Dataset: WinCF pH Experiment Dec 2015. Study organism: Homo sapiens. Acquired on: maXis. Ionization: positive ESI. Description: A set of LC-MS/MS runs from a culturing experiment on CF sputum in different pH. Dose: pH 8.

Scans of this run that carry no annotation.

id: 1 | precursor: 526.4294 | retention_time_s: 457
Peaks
• 89.0622	103
• 104.1064	108
• 117.0928	96
• 133.0847	999
• 134.0848	327
• 140.0693	105
• 155.0113	98
• 177.1108	566
• 178.1190	113
• 182.9590	93
• 184.0720	516
• 185.0759	98
• 221.1413	194
• 222.1378	111
• 231.0520	115
• 235.0824	105
• 239.1501	110
• 242.2473	106
• 258.2734	136
• 260.9076	115
• 263.1216	113
• 265.2736	111
• 275.2278	110
• 283.1729	138
• 286.3088	179
• 290.9062	95
• 296.9387	128
• 316.3156	101
• 319.1966	136
• 327.1991	272
• 328.2051	123
• 337.2049	101
• 341.3010	90
• 366.7915	90
• 383.2134	106
• 424.2636	93
$$$$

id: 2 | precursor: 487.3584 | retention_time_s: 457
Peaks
• 123.1163	51
• 129.1054	54
• 131.1213	73
• 133.0633	49
• 135.0404	49
• 152.0996	81
• 158.9040	41
• 184.0685	47
• 187.0690	44
• 207.1694	55
• 217.0327	43
• 245.1396	53
• 252.8942	50
• 270.9177	43
• 274.9244	64
• 282.1004	60
• 286.9594	42
• 297.2813	53
• 303.1715	76
• 310.2389	54
• 310.3019	56
• 317.1789	74
• 319.0901	51
• 335.1465	41
• 336.3122	48
• 337.2046	42
• 341.1784	49
• 355.3235	58
• 391.2367	54
• 393.3472	42
• 409.1074	42
• 435.1510	42
• 439.3370	49
• 445.2658	48
• 456.2475	58
• 487.3583	999
$$$$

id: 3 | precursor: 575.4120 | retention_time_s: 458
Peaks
• 95.1026	66
• 97.1031	64
• 119.0837	60
• 123.1177	74
• 133.0862	59
• 138.0509	70
• 147.1127	65
• 179.1100	55
• 201.1590	69
• 204.0788	55
• 205.1200	57
• 249.1429	60
• 264.2713	67
• 270.3130	223
• 282.0236	56
• 293.2470	53
• 301.1326	53
• 307.2209	75
• 307.2582	72
• 319.1681	53
• 321.2339	75
• 322.2369	55
• 333.2276	54
• 335.2083	59
• 337.2789	57
• 339.2753	59
• 353.2766	58
• 355.2634	57
• 413.7729	73
• 427.8256	62
• 431.3564	54
• 447.8575	52
• 477.2352	57
• 477.3351	70
• 478.3127	57
• 575.4109	999
$$$$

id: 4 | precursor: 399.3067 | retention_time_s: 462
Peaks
• 104.0732	39
• 111.1182	41
• 118.9873	44
• 121.0628	45
• 125.0009	103
• 129.0990	44
• 133.0659	39
• 148.1178	33
• 163.0140	62
• 177.1576	33
• 184.0697	196
• 193.1819	36
• 215.1775	34
• 235.1348	36
• 240.0436	37
• 249.1279	61
• 264.2702	72
• 279.2136	37
• 282.2781	52
• 284.2521	33
• 295.1899	34
• 301.2231	41
• 319.1938	169
• 320.1996	51
• 327.1777	41
• 334.2090	35
• 337.1992	106
• 338.2062	71
• 339.2188	68
• 342.2093	35
• 352.3625	37
• 357.2430	38
• 359.1894	37
• 393.9003	34
• 397.7804	37
• 399.3083	999
$$$$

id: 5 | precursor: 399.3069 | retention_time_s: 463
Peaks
• 95.0872	31
• 97.1060	38
• 98.9838	73
• 109.0656	31
• 109.0989	32
• 110.1020	35
• 110.9756	30
• 124.9982	64
• 136.9996	31
• 137.1306	32
• 142.9925	35
• 156.0751	32
• 163.0170	42
• 175.0085	37
• 181.0255	59
• 184.0705	171
• 185.0869	38
• 217.0972	34
• 221.1140	31
• 223.1466	31
• 236.9915	48
• 241.2151	31
• 264.2625	52
• 277.1045	32
• 285.1138	34
• 296.2909	34
• 299.1767	31
• 313.1955	118
• 319.1917	46
• 320.1992	38
• 321.2009	44
• 332.2090	30
• 334.3358	31
• 337.2046	78
• 338.2060	63
• 399.3060	999
$$$$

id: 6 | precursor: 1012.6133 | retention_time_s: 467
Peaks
• 138.0510	39
• 233.2027	43
• 277.0912	45
• 334.2630	40
• 373.1738	38
• 373.2693	34
• 374.3022	252
• 374.3614	51
• 375.3064	138
• 375.8322	41
• 376.1902	33
• 376.3145	999
• 376.3922	52
• 377.2630	144
• 377.3198	182
• 378.0154	41
• 378.2585	51
• 378.3229	95
• 379.2582	41
• 379.2730	38
• 380.0564	36
• 427.0324	51
• 437.2356	38
• 470.2477	38
• 555.2450	31
• 569.2464	41
• 636.8970	39
• 658.9794	31
• 659.2811	91
• 660.2947	94
• 686.6843	37
• 708.2355	34
• 758.5656	65
• 824.6921	37
• 836.6670	33
• 839.6540	36
$$$$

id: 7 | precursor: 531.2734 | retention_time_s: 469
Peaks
• 93.0607	125
• 103.0392	129
• 109.0987	116
• 117.0735	112
• 119.0835	999
• 129.1348	103
• 132.1006	101
• 132.1156	140
• 133.0653	169
• 135.0796	107
• 154.9444	138
• 155.0088	131
• 163.0479	127
• 167.9786	116
• 170.0825	112
• 176.0634	116
• 179.1312	101
• 184.0692	178
• 184.0862	121
• 195.1287	114
• 231.1366	92
• 245.1831	132
• 261.0681	144
• 265.1796	92
• 277.2068	103
• 281.1495	109
• 319.1894	99
• 333.1478	123
• 342.3102	103
• 354.2038	105
• 368.3197	92
• 372.2714	96
• 386.7550	129
• 396.2147	105
• 413.3079	110
• 472.2841	96
$$$$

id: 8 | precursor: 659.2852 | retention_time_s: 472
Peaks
• 107.0836	98
• 119.0851	85
• 133.0884	122
• 141.1630	91
• 168.0623	88
• 183.1068	87
• 184.0653	87
• 186.0723	154
• 203.0779	125
• 242.2811	98
• 250.1763	164
• 254.2426	93
• 264.2650	277
• 265.2723	99
• 266.2716	101
• 291.1807	91
• 308.1867	98
• 320.3126	99
• 323.1757	96
• 331.1875	95
• 331.2259	93
• 332.2303	90
• 335.2238	95
• 370.2029	88
• 375.3091	90
• 377.1971	96
• 405.8807	96
• 436.8318	93
• 442.3462	104
• 502.4947	106
• 520.5106	148
• 521.5048	120
• 527.3018	112
• 549.4041	88
• 587.5983	123
• 659.2861	999
$$$$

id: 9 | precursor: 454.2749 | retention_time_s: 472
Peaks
• 120.0802	745
• 135.0911	453
• 144.0815	446
• 149.1280	415
• 150.0860	423
• 164.1029	407
• 167.0343	507
• 168.0780	453
• 179.1418	469
• 181.0787	469
• 202.0848	430
• 215.0494	522
• 216.9857	461
• 217.7566	423
• 270.3158	461
• 275.1023	492
• 288.6893	407
• 289.6934	407
• 321.2027	546
• 325.2936	469
• 340.4185	423
• 351.3510	415
• 363.2097	392
• 378.2403	453
• 381.3397	515
• 389.2258	423
• 392.3501	430
• 399.0768	423
• 403.2496	438
• 404.2243	423
• 409.2841	392
• 417.0790	446
• 422.3165	392
• 433.1086	423
• 438.3345	853
• 439.3430	999
$$$$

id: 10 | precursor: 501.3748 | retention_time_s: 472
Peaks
• 102.0568	118
• 107.0898	103
• 124.9982	113
• 128.1449	139
• 133.1022	126
• 157.0848	137
• 161.1066	103
• 171.0118	116
• 182.0404	96
• 184.0697	133
• 191.0294	101
• 194.1607	145
• 213.1578	107
• 251.1551	109
• 256.1290	92
• 264.2713	120
• 269.1339	141
• 273.2983	143
• 282.2772	109
• 287.2994	105
• 291.1536	120
• 307.2138	105
• 307.2939	101
• 319.2994	120
• 321.2027	109
• 326.2819	94
• 335.2482	107
• 346.3347	103
• 375.2383	111
• 413.3118	118
• 461.2503	96
• 478.3430	135
• 485.4520	101
• 499.1964	113
• 499.3741	145
• 501.3703	999
$$$$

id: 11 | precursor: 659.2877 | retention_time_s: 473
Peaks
• 111.1158	79
• 117.0693	83
• 117.0929	71
• 133.0885	95
• 139.1391	75
• 165.0466	90
• 177.1599	75
• 184.0739	71
• 186.0670	83
• 187.0690	86
• 198.1786	79
• 228.1933	83
• 237.0586	98
• 252.2623	72
• 263.1893	99
• 264.2653	129
• 265.2768	87
• 267.1224	75
• 274.0878	74
• 289.1727	81
• 305.1095	78
• 307.2035	72
• 312.1502	75
• 313.1098	81
• 333.2350	79
• 344.1224	79
• 361.2651	82
• 374.2995	99
• 375.1307	72
• 375.3194	74
• 381.2584	79
• 391.1620	87
• 407.4043	78
• 582.2394	93
• 630.3860	78
• 659.2849	999
$$$$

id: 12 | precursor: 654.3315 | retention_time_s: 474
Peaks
• 101.0614	118
• 119.8735	105
• 124.0846	107
• 133.0612	114
• 133.0833	225
• 138.0557	146
• 167.0706	116
• 184.0704	124
• 185.0707	116
• 201.1113	101
• 212.1609	103
• 226.2158	110
• 252.2658	122
• 264.2669	156
• 265.2706	110
• 298.3474	110
• 311.2867	126
• 319.3036	114
• 347.2164	131
• 350.2755	112
• 353.2627	114
• 361.2845	103
• 376.3141	108
• 393.0803	164
• 393.1089	101
• 402.3247	116
• 490.0893	112
• 500.3619	162
• 511.2124	110
• 511.4073	143
• 525.1802	276
• 581.2421	999
• 582.2460	365
• 637.3082	531
• 638.3140	472
• 639.3171	166
$$$$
